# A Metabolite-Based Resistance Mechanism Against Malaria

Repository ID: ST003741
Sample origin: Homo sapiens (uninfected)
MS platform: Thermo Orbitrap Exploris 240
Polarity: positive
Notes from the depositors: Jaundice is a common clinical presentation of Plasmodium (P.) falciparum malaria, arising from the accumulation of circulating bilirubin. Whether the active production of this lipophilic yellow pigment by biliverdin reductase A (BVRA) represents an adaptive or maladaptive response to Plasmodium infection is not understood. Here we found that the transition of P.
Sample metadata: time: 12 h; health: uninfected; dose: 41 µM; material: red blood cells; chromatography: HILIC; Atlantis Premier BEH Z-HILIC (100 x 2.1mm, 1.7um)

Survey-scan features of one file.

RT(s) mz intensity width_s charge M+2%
1028 805.4778 1.5e5 12 - -
1028 759.4520 5.7e5 12 - -
1028 796.1579 4.6e5 11 - -
1028 796.3166 4.0e5 6 - -
1028 838.1648 3.0e5 16 - -
1028 893.7597 3.0e5 21 - -
1028 892.4692 3.0e5 11 - -
1028 171.1489 2.8e5 449 - -
1028 800.1031 2.6e5 10 - -
1028 798.6320 2.6e5 11 - -
1028 813.2677 2.4e5 19 - -
1028 723.3835 2.3e5 6 - -
1028 848.1064 2.2e5 6 - -
1028 886.5255 2.2e5 25 1 -
1028 891.4123 2.1e5 16 - -
1028 892.4115 2.1e5 21 - -
1028 760.0484 1.8e5 14 - -
1028 849.3879 1.4e5 7 - -
1029 850.2814 3.3e5 26 - -
1029 896.5261 2.6e5 16 - -
1029 840.8896 2.5e5 15 - -
1029 894.1138 2.3e5 6 - -
1029 721.0494 2.1e5 8 3 -
1029 838.3864 2.0e5 11 - -
1029 846.5519 1.8e5 15 3 -
1029 756.9511 1.8e5 14 - -
1029 793.1020 1.8e5 10 - -
1029 794.2096 1.7e5 7 - -
1029 894.2297 1.7e5 27 - -
1029 839.7766 1.6e5 4 - -
1029 714.7253 1.6e5 12 - -
1029 894.8778 1.5e5 6 - -
1029 847.3283 1.5e5 16 - -
1029 88.5797 1.3e5 37 - -
1029 802.2070 1.3e5 15 - -
1029 858.5605 1.2e5 6 - -
1030 799.5285 6.2e5 9 - -
1030 840.4998 6.0e5 17 - -
1030 840.2768 4.8e5 6 - -
1030 844.0532 3.5e5 10 3 -
1030 888.4088 2.2e5 22 - -
1030 845.8293 2.1e5 8 - -
1030 757.7027 1.9e5 11 - -
1030 887.1752 1.8e5 6 - -
1030 88.5738 1.4e5 36 - -
1030 893.5306 1.4e5 5 - -
1030 897.9383 1.3e5 6 - -
1030 886.2937 1.2e5 11 - -
1031 844.5524 3.9e5 6 - -
1031 846.3844 2.5e5 8 - -
1031 838.6654 2.4e5 36 - -
1031 800.4707 2.0e5 19 - -
1031 886.3523 1.8e5 9 - -
1031 896.3484 1.7e5 16 - -
1031 837.4432 1.6e5 6 - -
1031 896.8784 1.4e5 13 - -
1031 723.0964 1.4e5 6 - -
1031 225.1265 1.3e5 35 - -
1031 845.3288 1.2e5 9 - -
1031 93.5069 1.0e5 5 - -
1032 843.8341 6.2e5 6 - -
1032 892.9380 4.4e5 6 1 -
1032 850.3370 3.6e5 5 - -
1032 794.6303 3.2e5 14 - -
1032 837.1639 2.4e5 12 - -
1032 838.4424 1.9e5 10 1 -
1032 837.2755 1.8e5 21 - -
1033 889.7632 5.6e5 9 - -
1033 840.3891 5.3e5 12 - -
1033 838.8876 4.1e5 16 - -
1033 893.8774 2.8e5 11 - -
1033 894.5824 2.5e5 8 - -
1033 845.7746 2.3e5 7 - -
1033 800.5771 2.2e5 7 - -
1033 756.6006 2.0e5 14 - -
1033 837.8307 2.0e5 12 - -
1033 74.0599 2.0e5 379 - -
1033 843.1664 1.9e5 8 - -
1033 837.8876 1.9e5 7 3 -
1033 805.5295 1.8e5 16 - -
1033 772.6052 1.4e5 6 - -
1034 757.5519 5.1e5 24 - -
1034 779.5182 3.5e5 33 - -
1034 756.3511 2.8e5 6 - -
1034 894.3491 2.3e5 24 - -
1034 858.3937 2.3e5 30 - -
1034 799.9983 2.0e5 4 - -
1034 754.1995 1.5e5 9 - -
1034 887.5865 1.2e5 10 - -
1034 837.6098 1.1e5 5 - -
1034 846.4396 8.5e4 7 - -
1035 838.7209 3.6e5 12 - -
1035 796.0529 3.1e5 20 - -
1035 850.3924 3.1e5 15 - -
1035 794.0510 2.9e5 13 - -
1035 844.2736 2.9e5 33 - -
1035 894.2891 2.8e5 19 - -
1035 839.6658 2.6e5 24 - -
1035 840.7771 2.5e5 11 - -
1035 800.7873 2.4e5 5 - -
